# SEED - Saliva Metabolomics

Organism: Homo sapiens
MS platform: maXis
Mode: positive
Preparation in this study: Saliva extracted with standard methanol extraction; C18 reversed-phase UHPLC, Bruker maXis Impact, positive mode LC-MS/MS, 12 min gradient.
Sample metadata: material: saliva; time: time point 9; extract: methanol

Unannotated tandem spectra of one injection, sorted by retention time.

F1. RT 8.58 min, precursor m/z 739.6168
strong (>30%): 184.0757 381.3041
medium (5-30%): 282.2833 306.2833 308.2997 337.2786 339.2970 382.3058
weak (<5%): 86.0972 310.3155 459.2526

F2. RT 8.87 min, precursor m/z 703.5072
strong (>30%): 184.0760 703.5064
medium (5-30%): 700.4631
weak (<5%): 185.0787 282.2831 339.2924 699.9912 700.9633 701.4607

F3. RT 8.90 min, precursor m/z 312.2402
strong (>30%): 312.2401
medium (5-30%): 114.0007 310.3166
weak (<5%): 115.0083 242.1634 243.1776 256.1757

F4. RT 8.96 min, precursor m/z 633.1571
strong (>30%): 633.1553
medium (5-30%): 137.0702 138.0579 339.3263 355.0736 356.0761 357.0720 391.2990 494.4639
weak (<5%): 223.0663 224.0698 225.0608 285.0132 299.0663 300.0685 301.0746 312.2936 337.3094 358.0699 361.0326 373.2799 495.4695 616.5153 631.4729 631.5094

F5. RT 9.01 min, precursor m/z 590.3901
strong (>30%): 587.5536 590.3891
medium (5-30%): 142.9436 339.3300 506.3705 587.4716
weak (<5%): 577.4780 588.5741

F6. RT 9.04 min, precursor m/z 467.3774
strong (>30%): 467.3755
medium (5-30%): 465.3661
weak (<5%): 323.2547 465.2455

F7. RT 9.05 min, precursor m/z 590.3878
strong (>30%): 142.9400
medium (5-30%): 511.2850 590.3879
weak (<5%): 512.2874 587.5583

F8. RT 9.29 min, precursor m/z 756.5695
strong (>30%): 756.5685
medium (5-30%): 184.0759
weak (<5%): 86.0967 125.0020 168.0676 264.2737

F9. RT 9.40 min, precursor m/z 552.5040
strong (>30%): 142.9400 550.6333
medium (5-30%): 280.2668
weak (<5%): 281.2710 298.2749 298.3492

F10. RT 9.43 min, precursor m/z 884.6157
strong (>30%): 884.6163
weak (<5%): 184.0743

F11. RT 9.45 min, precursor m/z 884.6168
strong (>30%): 884.6168
weak (<5%): 184.0767 264.2719 347.0977

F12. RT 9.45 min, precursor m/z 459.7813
strong (>30%): 264.2712
medium (5-30%): 97.0300 109.0282 160.9746 162.9706 176.9719 184.0293 188.9689 190.9678 200.9743 218.9847 236.9917 253.2777 265.2770 279.0005 282.2777 339.2063 341.2032 398.2242 457.3447
weak (<5%): 140.0013 142.9678 156.0142 178.9668 196.0311 212.0398 216.0559 252.2679
